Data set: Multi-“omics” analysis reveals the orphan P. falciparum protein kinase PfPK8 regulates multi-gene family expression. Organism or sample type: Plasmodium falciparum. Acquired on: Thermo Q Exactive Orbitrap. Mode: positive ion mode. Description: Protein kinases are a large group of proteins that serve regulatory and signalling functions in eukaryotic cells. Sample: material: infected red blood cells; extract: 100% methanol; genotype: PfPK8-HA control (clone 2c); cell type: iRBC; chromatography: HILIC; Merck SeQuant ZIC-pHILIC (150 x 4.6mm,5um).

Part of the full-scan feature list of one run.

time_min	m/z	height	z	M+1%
11.83	395.178	2.3e5	-	-
11.83	282.049	2.0e5	-	-
11.83	293.136	2.0e5	-	-
11.83	320.165	1.3e5	-	-
11.85	487.178	8.5e5	1	19
11.85	720.319	3.9e5	-	-
11.85	248.124	3.6e5	-	-
11.85	429.193	2.6e5	2	43
11.85	212.078	1.7e5	-	-
11.85	378.151	1.2e5	-	-
11.87	112.050	1.2e6	-	-
11.90	380.113	3.1e5	-	-
11.90	110.071	1.4e5	-	-
11.90	192.123	1.2e5	-	-
11.90	123.040	1.2e5	-	-
11.92	207.097	8.4e5	-	-
11.92	191.103	2.0e5	-	-
11.92	453.277	1.8e5	-	-
11.92	229.080	1.8e5	-	-
11.92	721.322	1.6e5	-	-
11.92	300.706	1.2e5	-	-
11.92	402.093	1.2e5	-	-
11.92	451.328	1.2e5	-	-
11.92	294.207	1.2e5	-	-
11.95	339.119	2.4e5	-	-
11.97	104.071	1.1e6	1	4
11.97	213.123	3.7e5	-	-
11.97	223.096	3.6e5	-	-
11.97	133.086	2.0e5	-	-
11.97	161.081	1.3e5	-	-
11.97	186.136	1.3e5	-	-
11.97	97.065	1.3e5	-	-
11.97	155.107	1.2e5	-	-
11.97	157.086	1.2e5	-	-
11.97	396.706	1.2e5	2	52
11.99	130.966	2.1e5	-	-
11.99	249.096	1.3e5	-	-
12.00	340.192	1.3e5	-	-
12.04	289.049	7.4e5	1	15
12.04	340.315	2.9e5	-	-
12.04	380.148	2.7e5	-	-
12.04	340.717	2.1e5	-	-
12.04	362.085	1.9e5	-	-
12.04	169.058	1.8e5	-	-
12.04	258.181	1.7e5	-	-
12.04	177.091	1.4e5	-	-
12.04	150.027	1.4e5	-	-
12.04	212.122	1.3e5	-	-
12.04	383.154	1.3e5	-	-
12.06	361.171	1.9e5	-	-
12.09	297.119	3.5e5	1	20
12.09	205.069	2.2e5	-	-
12.09	133.072	1.8e5	-	-
12.11	147.076	7.1e5	-	-
12.11	307.060	2.0e5	-	-
12.11	156.077	1.8e5	-	-
12.11	147.065	1.5e5	-	-
12.14	340.303	4.8e5	2	38
12.14	351.251	1.3e5	-	-
12.16	810.133	3.2e5	-	-
12.16	405.570	1.3e5	-	-
12.17	506.225	6.3e5	1	26
12.17	204.087	3.0e5	-	-
12.17	246.134	2.4e5	-	-
12.17	449.690	2.2e5	-	-
12.19	270.145	2.9e5	-	-
12.19	174.039	1.4e5	-	-
12.19	222.097	1.2e5	-	-
12.20	274.092	2.9e5	-	-
12.20	152.043	2.9e5	-	-
12.22	303.106	1.3e5	-	-
12.25	243.109	3.4e5	-	-
12.25	138.055	1.4e5	-	-
12.25	302.899	1.2e5	-	-
12.27	218.113	3.3e5	-	-
12.27	313.249	1.6e5	-	-
12.27	645.363	1.3e5	-	-
12.27	887.560	1.3e5	-	-
12.29	281.136	8.8e5	1	16
12.29	288.203	2.4e5	-	-
12.29	215.128	1.6e5	-	-
12.30	153.054	3.3e5	-	-
12.30	130.103	3.1e5	-	-
12.30	341.174	2.5e5	-	-
12.30	462.349	1.5e5	-	-
12.30	141.091	1.2e5	-	-
12.32	130.069	2.4e5	-	-
12.32	302.565	1.6e5	-	-
12.32	136.022	1.5e5	-	-
12.32	413.164	1.3e5	-	-
12.32	274.165	1.2e5	-	-
12.33	340.215	4.6e5	-	-
12.33	644.362	3.4e5	-	-
12.33	152.067	3.4e5	-	-
12.33	391.182	3.2e5	-	-
12.33	223.075	1.9e5	-	-
12.33	269.136	1.6e5	-	-
12.35	301.151	7.9e5	1	17
12.35	143.045	7.7e5	-	-
12.35	251.164	3.9e5	-	-
12.35	167.034	3.6e5	-	-
12.35	299.220	3.5e5	-	-
12.35	169.086	3.2e5	-	-
12.35	111.044	2.9e5	-	-
12.35	250.188	2.7e5	-	-
12.35	248.076	2.0e5	-	-
12.35	201.576	1.3e5	-	-
12.35	153.091	1.3e5	-	-
12.35	227.103	1.3e5	-	-
12.37	278.123	7.0e5	1	15
12.37	376.137	3.0e5	-	-
12.37	131.084	2.0e5	-	-
12.37	556.236	1.8e5	-	-
12.38	130.095	9.3e5	-	-
12.38	230.066	3.5e5	-	-
12.38	216.179	1.4e5	-	-
12.38	130.106	1.3e5	-	-
12.38	332.257	1.3e5	-	-
12.40	118.076	8.5e5	-	-
12.40	144.138	4.8e5	-	-
12.40	227.677	2.4e5	-	-
12.40	348.774	2.2e5	-	-
12.40	402.144	2.0e5	-	-
12.40	177.087	1.6e5	-	-
12.40	401.203	1.6e5	-	-
12.40	130.123	1.5e5	-	-
12.40	226.144	1.5e5	-	-
12.40	129.102	1.3e5	-	-
12.40	260.113	1.2e5	-	-
12.41	428.178	9.4e5	1	22
12.41	163.060	3.8e5	-	-
12.41	244.154	3.3e5	-	-
12.41	198.089	2.8e5	-	-
12.41	634.264	1.5e5	-	-
12.41	118.119	1.2e5	-	-
12.41	227.128	1.2e5	-	-
12.41	262.165	1.2e5	-	-
12.41	300.166	1.2e5	-	-
12.41	269.040	1.2e5	-	-
12.43	118.051	1.5e5	-	-
12.43	598.417	1.3e5	-	-
12.44	118.072	2.6e5	-	-
12.44	340.225	2.4e5	-	-
12.44	119.083	2.0e5	-	-
12.44	300.130	1.8e5	-	-
12.44	198.097	1.7e5	-	-
12.44	298.150	1.4e5	-	-
12.46	234.108	7.5e5	-	-
12.46	235.164	6.0e5	-	-
12.46	364.136	5.8e5	-	-
12.46	140.068	5.1e5	-	-
12.46	633.262	4.8e5	-	-
12.46	340.303	4.3e5	2	41
12.46	304.150	3.7e5	-	-
12.46	260.197	3.5e5	-	-
12.46	340.204	3.3e5	-	-
12.46	212.069	1.9e5	-	-
12.46	453.411	1.6e5	-	-
12.46	312.165	1.4e5	-	-
12.48	344.091	8.9e5	1	15
12.48	244.129	7.0e5	-	-
12.48	130.076	3.3e5	-	-
12.48	227.114	1.7e5	-	-
12.49	370.172	2.0e5	-	-
12.51	574.095	3.7e5	-	-
12.51	162.050	1.6e5	-	-
12.52	118.098	4.9e5	-	-
12.52	462.851	1.3e5	-	-
12.54	212.113	1.0e6	-	-
12.54	161.096	3.9e5	-	-
12.54	179.041	2.0e5	-	-
12.54	135.113	1.6e5	-	-
12.54	458.188	1.2e5	-	-
12.56	318.130	4.4e5	1	18
12.56	177.044	1.8e5	-	-
12.56	440.143	1.7e5	-	-
12.56	129.055	1.3e5	-	-
12.59	147.076	3.1e5	-	-
12.59	496.204	2.2e5	-	-
12.59	605.063	1.7e5	-	-
12.60	442.060	1.6e5	-	-
12.60	606.063	1.5e5	-	-
12.60	871.076	1.4e5	-	-
12.62	501.053	2.6e5	-	-
12.62	721.054	2.1e5	-	-
12.62	136.062	1.9e5	-	-
12.63	707.075	3.6e5	-	-
12.65	710.071	2.3e5	-	-
12.67	391.053	1.5e5	-	-
12.67	556.054	1.4e5	-	-
12.67	342.044	1.4e5	-	-
12.68	446.053	3.6e5	-	-
12.68	338.050	3.6e5	-	-
12.68	207.076	2.7e5	-	-
12.68	497.059	2.3e5	-	-
12.68	448.050	2.3e5	-	-
12.68	393.050	1.8e5	-	-
12.68	1190.091	1.7e5	-	-
12.68	503.051	1.5e5	-	-
12.68	163.071	1.4e5	-	-
12.70	340.216	6.2e5	-	-
12.70	1196.086	3.0e5	-	-
12.70	322.107	3.0e5	-	-
12.70	340.047	2.8e5	-	-
12.70	874.074	2.6e5	1	86
12.70	1192.091	2.4e5	1	38
12.70	327.160	2.4e5	-	-
12.70	177.092	1.8e5	-	-
12.70	203.139	1.6e5	-	-
12.70	1200.074	1.4e5	-	-
12.72	231.134	5.0e5	-	-
12.72	554.056	3.4e5	-	-
12.72	553.059	3.2e5	-	-
12.72	444.056	2.8e5	-	-
12.72	530.252	2.7e5	2	59
12.72	873.073	2.5e5	-	-
12.72	555.055	2.4e5	-	-
12.72	872.075	2.1e5	-	-
12.72	551.062	2.0e5	-	-
12.72	605.550	2.0e5	-	-
12.72	376.146	1.9e5	-	-
12.72	550.064	1.6e5	-	-
12.72	1198.079	1.6e5	-	-
12.72	285.047	1.4e5	-	-
12.73	203.102	6.5e5	-	-
12.73	716.065	4.0e5	-	-
12.73	499.056	3.5e5	-	-
12.73	552.059	3.3e5	-	-
12.73	1194.090	2.8e5	-	-
12.73	607.060	2.4e5	1	25
12.73	658.067	1.2e5	-	-
12.75	340.091	1.5e5	-	-
12.76	116.057	5.7e5	-	-
12.76	241.155	2.1e5	-	-
12.76	116.106	2.0e5	-	-
12.76	452.359	1.3e5	-	-
12.76	340.192	1.2e5	-	-
12.76	204.671	1.2e5	-	-
12.78	336.053	1.6e5	-	-
12.80	345.046	2.5e5	-	-
12.80	110.071	1.5e5	-	-
12.81	116.078	8.3e5	-	-
12.81	340.204	2.2e5	-	-
12.81	414.291	1.2e5	-	-
12.83	262.128	6.7e5	-	-
12.83	348.757	1.6e5	-	-
12.84	504.137	1.6e5	-	-
12.84	812.539	1.5e5	-	-
12.86	182.108	1.8e5	-	-
12.86	114.091	1.4e5	-	-
12.86	327.079	1.2e5	-	-
12.87	128.071	1.4e6	1	7
12.87	100.076	1.1e6	-	-
12.87	231.098	9.8e5	1	12
12.87	247.092	9.2e5	-	-
12.87	277.103	7.5e5	-	-
12.87	274.092	6.9e5	-	-
12.87	178.071	6.2e5	-	-
12.87	360.140	6.0e5	1	18
12.87	123.044	5.9e5	-	-
12.87	395.177	4.6e5	1	23
12.87	172.133	4.6e5	-	-
12.87	147.044	4.1e5	-	-
12.87	104.107	3.6e5	-	-
12.87	189.123	3.5e5	-	-
12.87	194.118	2.8e5	-	-
12.87	114.055	2.7e5	-	-
12.87	204.098	2.4e5	-	-
12.87	115.075	1.8e5	-	-
12.87	192.138	1.8e5	-	-
12.87	134.045	1.8e5	-	-
12.87	669.179	1.8e5	-	-
12.87	768.551	1.8e5	1	58
12.87	277.731	1.7e5	-	-
12.87	200.113	1.7e5	-	-
12.87	352.117	1.5e5	-	-
12.87	216.179	1.3e5	-	-
12.87	358.234	1.2e5	-	-
12.87	272.197	1.2e5	-	-
12.89	374.238	9.2e5	-	-
12.89	349.117	8.8e5	1	14
12.89	340.224	3.3e5	-	-
12.89	265.085	3.2e5	-	-
12.89	151.096	3.1e5	-	-
12.89	119.049	3.1e5	-	-
12.89	292.103	3.1e5	-	-
12.89	198.149	2.7e5	-	-
12.89	100.112	2.4e5	-	-
12.89	433.167	2.4e5	-	-
12.89	342.129	2.1e5	-	-
12.89	212.078	2.0e5	-	-
12.89	247.129	1.8e5	-	-
12.89	327.172	1.5e5	-	-
12.89	258.181	1.5e5	-	-
12.89	302.565	1.3e5	-	-
12.89	195.065	1.3e5	-	-
12.89	472.376	1.2e5	-	-
12.89	183.078	1.2e5	-	-
12.91	400.133	3.7e5	1	25
12.91	385.137	3.0e5	-	-
12.91	226.045	2.7e5	-	-
12.91	172.170	2.4e5	-	-
12.91	129.055	1.5e5	-	-
12.91	453.411	1.3e5	-	-
12.91	97.065	1.3e5	-	-
12.91	740.519	1.3e5	1	60
12.91	177.623	1.2e5	-	-
12.92	220.037	5.6e5	-	-
12.92	559.224	4.9e5	1	26
12.92	375.222	3.7e5	1	20
12.92	147.065	2.7e5	-	-
12.92	133.072	2.3e5	-	-
12.92	161.081	2.1e5	-	-
12.92	178.107	1.8e5	-	-
12.92	143.070	1.7e5	-	-
12.92	307.213	1.6e5	-	-
12.92	136.043	1.6e5	-	-
12.92	356.756	1.4e5	-	-
12.94	473.175	2.7e5	1	27
12.94	343.306	2.1e5	-	-
12.94	416.106	1.7e5	-	-
12.94	428.166	1.4e5	-	-
12.96	182.064	6.5e5	-	-
12.96	182.095	3.0e5	-	-
12.96	212.074	2.5e5	-	-
12.96	358.161	2.4e5	-	-
12.96	393.169	1.9e5	-	-
12.96	314.084	1.7e5	-	-
12.96	476.270	1.7e5	-	-
12.96	375.243	1.4e5	-	-
12.97	340.717	2.3e5	-	-
12.97	474.101	2.1e5	-	-
12.97	390.213	1.2e5	-	-
13.00	357.214	2.5e5	-	-
13.00	124.039	1.8e5	-	-
13.00	215.043	1.3e5	-	-
13.00	163.075	1.2e5	-	-
13.02	177.087	8.5e5	-	-
13.02	199.069	4.4e5	-	-
13.02	196.105	1.3e5	-	-
13.03	256.081	1.3e6	1	12
13.03	229.155	3.2e5	-	-
13.03	414.162	3.0e5	-	-
13.03	100.112	2.0e5	-	-
13.05	220.634	3.7e5	2	20
13.05	224.128	3.7e5	-	-
13.05	231.170	3.7e5	-	-
13.05	440.262	2.8e5	1	26
13.05	159.076	2.4e5	-	-
13.05	248.149	1.6e5	-	-
13.05	193.082	1.4e5	-	-
13.05	462.350	1.4e5	-	-
13.05	257.150	1.3e5	-	-
13.05	202.144	1.2e5	-	-
13.05	88.076	1.2e5	-	-
13.07	230.137	4.3e5	-	-
13.07	340.303	4.1e5	2	44
13.07	342.073	3.0e5	-	-
13.07	313.114	2.8e5	-	-
13.07	434.207	2.2e5	-	-
13.07	453.411	1.5e5	-	-
13.07	217.068	1.4e5	-	-
13.07	271.319	1.4e5	-	-
13.07	253.079	1.3e5	-	-
13.08	320.091	8.2e5	1	14
13.11	270.120	8.0e5	-	-
13.11	666.131	4.0e5	1	28
13.11	252.095	2.6e5	-	-
13.13	348.774	3.0e5	-	-
13.13	340.315	2.2e5	2	47
13.15	366.132	4.2e5	1	18
13.15	296.085	2.5e5	-	-
13.15	358.047	1.2e5	-	-
13.16	441.201	2.9e5	-	-
13.18	664.116	1.0e6	1	28
13.18	512.282	1.5e5	-	-
13.20	513.125	9.7e5	1	19
13.20	489.266	8.1e5	1	20
13.20	257.066	6.9e5	2	19
13.20	324.564	3.8e5	2	34
13.20	234.077	3.1e5	-	-
13.21	162.112	1.0e6	1	9
13.21	200.176	1.0e6	1	12
13.21	648.121	5.1e5	1	26
13.21	472.250	4.0e5	1	21
13.21	333.063	1.6e5	-	-
13.21	300.706	1.3e5	-	-
13.23	290.135	1.9e5	-	-
13.23	686.097	1.5e5	-	-
13.25	540.228	1.3e5	-	-
13.25	318.191	1.2e5	-	-
13.26	123.040	1.5e5	-	-
13.28	860.856	1.4e5	-	-
13.30	146.117	1.2e6	1	9
13.30	160.133	8.2e5	1	10
13.30	332.562	4.6e5	-	-
13.30	518.246	4.1e5	-	-
13.30	146.980	3.8e5	-	-
13.30	263.087	3.7e5	1	10
13.30	129.102	3.0e5	-	-
